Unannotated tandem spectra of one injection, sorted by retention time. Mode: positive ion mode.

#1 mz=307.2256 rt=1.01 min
mass/charge	214.050	242.136	249.114	277.204	305.113	305.155	307.223
Relative	15	16	15	15	13	449	999

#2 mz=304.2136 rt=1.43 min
mass/charge	66.932	119.087	123.114	133.102	137.129	152.115	161.129	165.162	171.132	177.126	178.942	181.987	189.163	191.181	194.129	197.082	207.173	208.177	219.170	226.934	253.209	262.856
Relative	287	269	325	468	250	587	250	487	275	262	356	319	999	350	225	293	568	293	312	269	768	269

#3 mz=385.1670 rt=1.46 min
mass/charge	136.976	201.958	205.115	214.987	230.957	231.972	234.117	238.206	248.888	251.971	272.945	289.123	295.137	302.167	303.875	307.224	308.226	308.969	309.144	309.220	326.982	385.164
Relative	98	96	107	123	107	87	121	91	107	87	107	103	55	89	87	999	482	85	107	96	71	222

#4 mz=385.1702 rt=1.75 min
mass/charge	136.973	140.150	146.992	225.976	229.071	230.960	232.995	247.921	263.131	266.914	280.884	295.157	296.215	307.222	307.275	308.226	308.970	309.892	310.144	325.940	327.930
Relative	62	66	66	89	62	73	80	62	80	71	64	68	82	999	68	184	82	70	52	80	96

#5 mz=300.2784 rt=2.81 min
mass/charge	105.071	140.142	150.012	162.973	180.985	189.163	207.174	218.079	219.100	229.074	240.984	253.216	254.222	257.243	260.002	264.227	275.195	283.202	285.244	291.766	292.262	300.278
Relative	22	67	22	62	26	42	64	24	31	40	39	123	45	28	22	22	28	33	29	35	22	999

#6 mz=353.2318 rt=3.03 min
mass/charge	96.969	109.102	149.021	162.973	168.043	170.075	179.102	220.031	221.113	237.105	257.154	267.130	277.183	308.829	310.111	315.190	317.199	318.239	335.220	351.180	351.210	353.229
Relative	72	82	74	72	74	76	74	86	79	74	74	86	84	81	96	107	92	74	139	139	141	999

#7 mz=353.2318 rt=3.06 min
mass/charge	145.104	151.076	161.129	163.110	173.141	181.062	205.158	209.039	210.119	217.124	224.819	263.169	273.198	288.152	289.102	292.146	317.214	333.205	351.130	351.156	351.188	353.228
Relative	104	98	104	92	112	102	88	88	100	106	90	98	108	110	92	114	90	96	106	98	132	999

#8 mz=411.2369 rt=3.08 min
mass/charge	119.094	123.091	161.096	181.020	191.072	223.098	223.128	233.055	235.133	255.074	263.134	265.052	277.142	329.080	335.136	336.184	365.187	367.194	369.173	408.208	409.226	411.234
Relative	100	96	91	98	96	113	101	105	129	101	96	106	113	91	131	116	266	91	93	91	241	999

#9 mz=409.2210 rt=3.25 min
mass/charge	183.068	193.081	209.114	218.081	235.131	247.093	249.147	251.121	261.107	277.110	278.147	303.154	321.128	345.194	349.179	363.173	364.182	365.130	365.190	373.197	407.197	409.219
Relative	125	110	157	115	135	122	151	125	144	102	189	122	105	167	181	491	102	122	491	247	200	999

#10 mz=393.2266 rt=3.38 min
mass/charge	95.083	96.019	117.069	157.102	165.085	169.095	173.098	181.055	186.135	189.082	205.083	207.100	212.939	223.133	235.134	287.160	319.147	331.189	349.161	350.158	377.243	391.170
Relative	275	318	381	300	350	350	362	387	343	468	481	999	356	343	574	406	381	356	306	343	318	475

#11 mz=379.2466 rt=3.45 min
mass/charge	107.052	151.072	151.114	163.077	197.024	204.155	207.101	211.064	215.141	219.095	226.053	251.094	277.168	283.166	301.164	313.220	332.210	342.133	361.102	377.189	377.226	379.246
Relative	75	88	75	76	76	76	73	109	78	147	79	115	75	78	81	75	73	88	79	109	420	999

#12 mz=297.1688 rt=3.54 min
mass/charge	119.086	121.063	127.075	135.113	151.111	155.085	157.104	164.117	173.057	177.057	193.118	196.090	221.151	227.090	257.250	258.074	265.214	277.216	278.214	295.157	295.200	297.166
Relative	40	50	46	63	129	44	43	54	42	44	52	45	66	48	81	43	44	92	50	59	66	999

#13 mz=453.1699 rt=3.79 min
mass/charge	123.077	151.039	173.101	177.128	211.185	254.136	277.880	323.071	333.144	341.239	346.076	347.169	354.918	362.006	367.240	368.207	369.126	371.156	374.133	386.848	413.662	453.165
Relative	67	46	48	44	49	50	40	41	44	40	39	43	41	42	40	66	42	48	44	45	39	999

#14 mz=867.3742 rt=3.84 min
mass/charge	157.077	199.120	329.243	355.125	396.828	405.182	413.121	417.219	437.190	438.211	449.108	453.105	453.167	454.169	455.167	456.169	481.382	494.563	519.329	615.273	632.979	781.448
Relative	32	31	29	38	33	35	31	35	107	30	29	35	999	276	86	44	30	32	30	29	30	39

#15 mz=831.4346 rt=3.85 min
mass/charge	203.108	215.105	258.122	277.164	284.945	359.176	394.239	415.210	416.209	437.030	437.192	438.196	439.194	440.198	440.736	442.309	466.821	480.269	543.893	545.133	625.719	813.399
Relative	61	61	55	65	68	74	74	62	56	79	999	365	107	82	62	56	58	58	61	62	65	62

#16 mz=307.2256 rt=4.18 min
mass/charge	107.047	107.091	125.099	134.105	137.095	161.132	163.111	163.149	181.156	193.119	206.123	207.093	227.961	231.160	241.192	247.130	249.947	255.090	273.190	305.155	305.245	307.223
Relative	23	28	24	25	33	23	31	31	23	25	58	35	24	24	26	36	27	24	23	175	37	999

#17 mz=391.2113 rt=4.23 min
mass/charge	119.045	137.060	149.094	151.035	152.039	205.081	233.111	235.128	236.133	245.076	249.146	250.153	261.145	263.088	275.161	277.141	287.161	304.159	307.143	359.220	389.181	391.207
Relative	125	125	133	259	122	342	119	318	184	130	138	197	239	230	165	313	297	150	131	192	223	999

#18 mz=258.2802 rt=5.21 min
mass/charge	92.057	97.971	101.951	120.084	146.105	147.115	168.958	178.940	183.071	187.000	189.156	192.939	207.176	238.935	239.092	240.065	241.158	247.117	256.258	256.315	258.278
Relative	75	84	92	90	85	65	59	57	77	61	54	62	93	74	64	95	80	75	136	93	999

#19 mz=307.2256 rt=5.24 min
mass/charge	107.986	135.078	149.101	151.113	152.956	170.119	177.057	177.122	178.129	211.038	233.185	235.129	236.199	241.137	247.956	272.873	277.204	291.192	293.195	305.158	305.246	307.222
Relative	27	46	28	28	25	25	25	85	51	29	26	24	25	31	32	28	28	43	26	144	34	999

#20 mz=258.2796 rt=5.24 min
mass/charge	93.068	119.083	131.927	178.910	179.964	181.049	183.036	187.926	189.156	207.170	209.053	210.917	234.952	240.269	241.072	256.267	258.279
Relative	58	47	40	55	38	39	38	36	38	39	55	42	39	36	51	60	999

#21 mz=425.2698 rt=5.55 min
mass/charge	147.076	189.090	207.098	226.949	229.948	257.099	263.199	264.152	269.160	291.185	308.906	309.862	317.018	319.230	319.685	319.941	339.899	345.196	377.092	409.238	423.270	425.266
Relative	80	66	76	72	84	105	80	76	93	84	77	76	74	68	100	108	74	74	79	72	79	999

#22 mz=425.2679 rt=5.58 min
mass/charge	129.057	160.079	194.035	204.113	217.087	231.094	233.113	254.108	257.952	265.138	273.185	288.925	290.925	291.189	304.076	319.194	321.169	372.849	384.869	387.216	423.283	425.264
Relative	49	44	55	47	55	42	65	50	54	45	48	49	50	63	65	48	43	66	46	43	112	999

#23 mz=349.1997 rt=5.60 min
mass/charge	102.996	116.968	132.086	150.060	183.036	207.064	215.169	223.133	225.112	234.940	236.911	249.145	279.152	299.240	305.181	315.203	319.020	327.191	333.278	347.168	347.253	349.196
Relative	37	42	36	37	33	38	37	37	37	43	43	44	36	38	36	33	36	44	35	33	46	999

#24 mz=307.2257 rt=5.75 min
mass/charge	109.102	113.102	121.068	144.958	151.111	179.131	186.051	223.187	224.104	242.102	251.201	259.867	261.226	262.231	267.023	269.941	281.044	284.068	290.895	305.153	305.210	307.223
Relative	35	32	42	31	32	39	38	40	42	31	37	31	36	32	44	42	35	32	37	228	123	999

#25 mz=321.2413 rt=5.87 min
mass/charge	105.069	137.995	149.103	153.084	172.921	182.915	187.141	207.096	208.136	213.020	223.164	227.171	244.084	246.166	275.070	283.227	304.223	317.089	318.671	319.139	319.218	321.239
Relative	79	73	64	76	66	82	66	94	79	72	67	66	91	72	66	79	61	69	61	103	279	999

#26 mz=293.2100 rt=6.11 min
mass/charge	97.110	105.069	135.116	149.018	150.025	151.112	156.101	158.966	160.132	161.131	165.133	175.108	179.139	217.190	221.149	266.288	273.225	277.214	278.218	291.191	291.227	293.209
Relative	57	50	70	87	64	73	48	119	147	162	47	48	77	63	49	55	79	298	78	125	49	999

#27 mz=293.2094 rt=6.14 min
mass/charge	98.094	112.076	128.139	149.019	149.138	158.112	158.963	160.131	161.138	165.125	169.157	173.131	174.030	177.166	191.171	206.938	215.100	219.058	277.218	291.046	291.191	293.208
Relative	46	52	45	96	44	56	44	278	68	57	55	44	46	53	54	52	52	45	73	48	170	999

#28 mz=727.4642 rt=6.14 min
mass/charge	132.990	139.076	175.034	214.120	271.081	273.884	282.849	325.075	331.164	339.191	377.147	392.818	425.318	461.197	467.867	473.883	537.908	563.294	602.856	669.537	707.411	727.461
Relative	51	55	45	54	72	51	45	51	60	56	50	47	50	57	49	45	51	54	54	54	44	999

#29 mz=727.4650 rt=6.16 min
mass/charge	171.065	215.088	279.189	291.222	292.987	308.229	335.259	343.892	391.230	507.124	528.867	602.329	603.575	613.814	651.969	654.935	665.665	701.485	722.536	723.512	725.444	727.458
Relative	24	24	23	23	23	29	24	26	24	25	33	25	30	25	25	24	24	35	26	42	30	999

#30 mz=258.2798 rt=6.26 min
mass/charge	57.033	95.081	101.951	103.074	109.106	134.971	158.152	165.128	177.163	195.067	202.130	207.176	213.111	225.151	225.196	227.108	238.087	239.097	240.097	241.174	256.300	258.277
Relative	78	85	77	68	91	98	84	80	84	71	71	71	69	93	77	96	73	224	69	78	160	999

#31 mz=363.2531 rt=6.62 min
mass/charge	145.101	158.019	160.047	217.156	232.072	234.921	263.066	265.143	286.310	293.167	346.254	347.203	361.159	361.239	363.248
Relative	46	66	46	50	53	44	48	69	105	51	46	57	97	105	999

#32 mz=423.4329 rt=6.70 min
mass/charge	127.109	134.996	140.138	159.076	181.079	193.082	220.936	263.118	288.923	297.185	307.222	308.878	325.117	348.220	359.213	361.272	387.181	407.328	421.223	421.306	421.365	423.431
Relative	72	74	142	66	72	74	91	67	139	67	75	72	97	69	72	74	67	121	109	70	69	999

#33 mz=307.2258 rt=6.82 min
mass/charge	57.942	109.104	135.119	149.133	159.117	207.093	219.129	225.193	229.065	249.913	269.056	269.128	282.903	287.069	287.197	291.239	304.292	305.090	305.155	305.209	305.245	307.225
Relative	29	29	27	31	27	34	34	40	31	36	37	29	34	34	36	28	34	37	208	37	27	999

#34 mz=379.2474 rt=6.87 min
mass/charge	107.008	107.972	166.088	175.957	179.070	188.107	209.117	214.172	226.959	235.128	245.873	249.146	261.146	262.157	279.155	280.155	292.905	312.122	355.185	368.703	377.226	379.243
Relative	44	57	50	44	44	58	53	54	59	63	46	129	141	58	999	179	47	53	51	47	80	673

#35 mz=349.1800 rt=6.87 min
mass/charge	137.015	151.157	156.883	171.133	231.914	272.291	292.197	292.258	305.220	310.248	329.209	347.177	347.252	349.176
Relative	69	75	52	64	75	58	69	60	58	63	91	61	37	999

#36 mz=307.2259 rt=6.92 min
mass/charge	71.879	105.067	116.966	161.128	164.006	171.966	195.142	199.074	203.090	221.145	231.208	236.274	247.078	249.075	263.085	287.196	291.183	293.139	305.155	305.204	305.699	307.223
Relative	42	36	42	42	37	35	40	42	39	44	44	39	34	37	46	35	34	34	277	53	49	999

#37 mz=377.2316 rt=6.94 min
mass/charge	44.915	114.928	134.869	136.064	158.963	173.057	222.162	223.130	225.147	226.956	242.145	249.146	261.143	277.146	279.157	301.134	302.150	310.208	317.210	339.224	375.253	377.229
Relative	17	18	17	24	16	24	16	61	23	23	17	28	27	23	87	17	16	18	17	17	31	999

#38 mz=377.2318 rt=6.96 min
mass/charge	86.046	99.040	194.127	210.120	220.927	222.157	223.131	224.790	228.178	249.143	252.886	261.144	264.923	265.134	271.229	277.149	279.158	280.160	301.138	316.198	375.249	377.231
Relative	14	13	13	13	16	18	44	19	15	19	14	36	26	14	14	19	220	37	13	14	33	999

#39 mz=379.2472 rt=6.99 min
mass/charge	129.053	151.069	167.131	179.068	207.132	223.129	235.129	249.146	261.147	262.150	277.142	279.156	280.158	291.303	295.226	302.929	313.168	352.942	377.132	377.159	377.229	379.243
Relative	59	47	55	45	70	94	116	126	76	45	52	789	117	51	47	42	54	45	57	75	999	842

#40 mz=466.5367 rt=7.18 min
mass/charge	149.031	173.086	189.005	226.952	242.281	265.961	289.921	292.891	293.061	297.236	332.944	362.935	363.196	397.227	405.257	407.363	435.229	463.286	463.780	464.170	464.301	466.533
Relative	67	87	72	55	57	77	70	81	60	70	64	61	65	60	60	77	58	95	98	62	123	999

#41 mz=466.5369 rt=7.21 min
mass/charge	214.259	239.911	243.091	243.942	255.159	259.947	266.096	272.153	294.214	359.119	361.162	361.249	390.749	396.875	420.789	429.110	441.258	452.416	463.302	463.776	464.274	466.531
Relative	72	74	63	66	68	60	68	63	60	63	60	79	71	63	63	66	79	80	138	71	63	999

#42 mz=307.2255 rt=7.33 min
mass/charge	97.069	119.024	133.100	140.141	149.008	163.963	171.125	195.123	223.112	239.156	239.911	242.102	259.200	268.064	277.203	282.240	305.071	305.103	305.158	305.206	305.243	307.223
Relative	28	30	33	26	35	30	31	33	35	25	28	25	25	29	37	35	39	26	376	68	39	999

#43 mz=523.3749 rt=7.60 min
mass/charge	207.092	252.155	271.070	273.178	273.216	274.183	275.162	275.192	276.186	286.276	293.201	294.217	296.166	313.174	328.146	345.117	371.301	383.161	439.328	479.400	481.389	523.369
Relative	88	93	97	999	115	199	133	230	95	97	108	86	99	108	88	91	97	97	108	99	91	351

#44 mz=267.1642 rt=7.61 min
mass/charge	103.072	123.111	131.104	132.043	135.065	141.165	159.138	167.138	177.080	187.163	191.181	194.132	206.116	211.204	215.099	223.981	229.214	247.226	251.200	255.862	265.133	267.164
Relative	46	57	46	45	57	47	119	51	47	50	54	52	52	159	49	57	999	122	44	45	49	126

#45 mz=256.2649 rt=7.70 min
mass/charge	89.977	102.091	116.113	137.092	144.139	165.158	189.175	197.918	207.166	213.924	219.172	256.261
Relative	71	75	62	82	75	61	98	68	61	54	64	999

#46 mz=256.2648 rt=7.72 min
mass/charge	90.977	102.090	113.130	124.890	129.087	133.097	135.121	144.134	147.110	174.905	179.105	181.162	188.953	189.066	189.161	190.165	213.986	214.912	239.144	253.937	254.248	256.262
Relative	19	22	22	21	26	20	40	22	22	24	19	21	29	26	24	21	25	19	21	21	21	999

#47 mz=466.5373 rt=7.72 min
mass/charge	149.018	193.082	194.931	225.010	226.944	240.269	243.289	270.311	313.199	321.192	339.110	344.881	355.188	373.806	397.736	400.989	415.137	463.309	463.774	464.274	464.776	466.531
Relative	46	51	54	62	46	58	50	67	62	79	54	67	53	50	63	55	62	70	63	62	57	999

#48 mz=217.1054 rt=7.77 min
mass/charge	134.957	161.124	172.035	174.127	176.967	183.115	186.935	198.163	215.050	215.121	217.104
Relative	55	59	70	98	52	77	91	74	61	111	999

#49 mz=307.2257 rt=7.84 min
mass/charge	87.883	126.092	146.093	172.976	207.124	217.861	218.899	233.207	239.856	242.102	255.846	258.941	283.917	283.961	305.018	305.157	305.215	305.303	307.223
Relative	28	35	28	33	31	32	30	35	35	28	27	31	50	31	39	321	45	31	999

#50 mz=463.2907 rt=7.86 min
mass/charge	136.034	177.060	235.132	243.066	311.194	393.200	420.724	422.898	423.128	451.235	461.251	461.315
Relative	823	783	940	744	999	783	803	979	705	921	705	960

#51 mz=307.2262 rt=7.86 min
mass/charge	107.086	109.104	121.114	177.123	214.012	224.062	239.147	261.229	273.880	290.244	305.156	305.247	307.224
Relative	53	70	42	48	54	80	42	45	48	43	596	73	999

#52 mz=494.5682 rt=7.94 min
mass/charge	184.894	222.115	226.951	242.282	270.983	288.916	289.924	308.215	330.024	345.248	348.269	386.180	410.161	416.246	427.134	433.327	434.475	463.277	479.115	491.292	492.300	494.564
Relative	57	50	84	63	57	128	50	57	52	50	73	73	57	49	54	48	54	121	50	95	54	999

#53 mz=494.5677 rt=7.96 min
mass/charge	141.161	180.025	215.184	226.949	243.861	288.920	349.157	352.090	355.133	373.222	383.169	393.204	412.073	412.849	445.811	450.995	463.293	463.781	477.225	492.290	492.330	494.564
Relative	58	66	61	87	70	155	112	64	59	58	59	61	73	87	59	81	78	66	76	62	59	999

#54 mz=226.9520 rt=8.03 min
mass/charge	123.110	144.988	145.928	153.123	158.004	158.961	159.941	163.937	165.163	172.863	183.961	184.968	185.126	189.161	200.145	204.984	207.170	209.128	210.224	211.223	215.035	216.980
Relative	330	403	706	431	394	422	367	999	348	358	358	467	367	477	339	770	367	348	367	367	367	422

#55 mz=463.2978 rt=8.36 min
mass/charge	193.082	240.053	242.279	267.237	269.007	270.311	309.109	315.207	377.181	393.196	393.816	403.153	403.244	444.891	460.311	461.127	461.179	461.237	463.299
Relative	342	361	361	389	333	333	389	398	351	398	407	398	472	351	342	379	370	333	999

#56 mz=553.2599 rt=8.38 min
mass/charge	119.087	133.083	186.081	202.929	242.929	269.873	307.215	313.854	347.882	352.890	359.753	407.789	414.245	419.172	485.127	513.260	519.524	524.170	533.292	551.301	551.353	553.255
Relative	31	29	23	32	40	25	30	23	26	24	25	22	30	27	30	23	27	30	26	25	190	999

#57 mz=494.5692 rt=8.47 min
mass/charge	226.944	238.259	242.282	243.292	257.099	270.321	273.159	288.918	306.905	307.236	340.178	387.165	406.910	408.799	425.132	428.941	463.263	466.021	490.763	491.312	492.556	494.564
Relative	62	34	34	44	30	59	30	75	32	29	31	31	34	32	30	34	46	29	32	37	31	999

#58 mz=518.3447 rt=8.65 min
mass/charge	164.149	296.993	307.231	346.258	373.276	376.200	389.314	423.853	431.128	431.339	448.892	455.257	474.884	478.347	498.114	515.305	515.339	515.391	516.240	516.352	516.503	518.342
Relative	511	500	452	547	500	666	440	452	476	440	571	440	500	547	535	476	285	761	606	523	535	999

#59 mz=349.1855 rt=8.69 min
mass/charge	129.054	152.948	161.128	183.044	213.080	217.056	217.117	221.118	236.902	253.736	291.152	302.076	307.261	333.273	343.138	347.090	347.146	347.183	347.253	347.309	349.182
Relative	75	103	77	101	99	114	103	118	90	82	84	138	183	92	86	80	80	110	187	95	999

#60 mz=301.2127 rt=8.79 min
mass/charge	97.093	104.080	109.100	131.112	139.149	168.147	170.836	189.159	190.160	206.183	215.021	240.240	257.245	258.249	259.252	260.258	276.262	295.209	296.109	299.171	299.272	301.209
Relative	31	47	85	48	30	31	31	29	31	34	36	99	181	610	81	40	48	31	32	33	39	999

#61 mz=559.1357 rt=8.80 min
mass/charge	152.074	207.033	210.039	267.013	277.161	283.070	292.257	301.131	301.210	301.261	302.215	304.292	359.071	371.229	431.158	437.180	511.359	516.331	551.462	556.268	557.188	559.132
Relative	36	27	44	31	39	29	55	28	999	38	248	31	37	31	37	37	27	32	44	29	28	202

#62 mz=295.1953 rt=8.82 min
mass/charge	125.098	125.135	139.144	149.019	160.131	167.106	167.144	178.102	226.959	237.221	239.237	241.252	246.123	257.244	258.258	275.258	281.916	285.107	293.171	293.205	293.242	295.193
Relative	74	91	76	76	305	73	108	95	164	86	448	104	82	999	97	93	113	78	125	80	318	249

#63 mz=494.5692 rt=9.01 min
mass/charge	158.972	174.030	181.050	193.039	226.951	242.278	270.316	272.838	288.920	289.906	322.240	343.155	355.183	362.928	430.911	437.241	463.272	469.803	491.322	491.427	492.546	494.568
Relative	21	19	17	17	32	16	20	20	56	20	22	18	16	17	16	24	39	16	22	16	60	999

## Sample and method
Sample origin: Cyanobacteria
MS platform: maXis
Preparation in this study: Cyanobacterial extracts fractionated in 96-well plates, analyzed by LC-ESI-qToF MS/MS on a maXis instrument.
Study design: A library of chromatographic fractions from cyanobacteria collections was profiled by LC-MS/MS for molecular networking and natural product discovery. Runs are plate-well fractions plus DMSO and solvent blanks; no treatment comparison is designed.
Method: LC-ESI-qToF MS/MS, maXis
Study: Cyanobacteria
Accession: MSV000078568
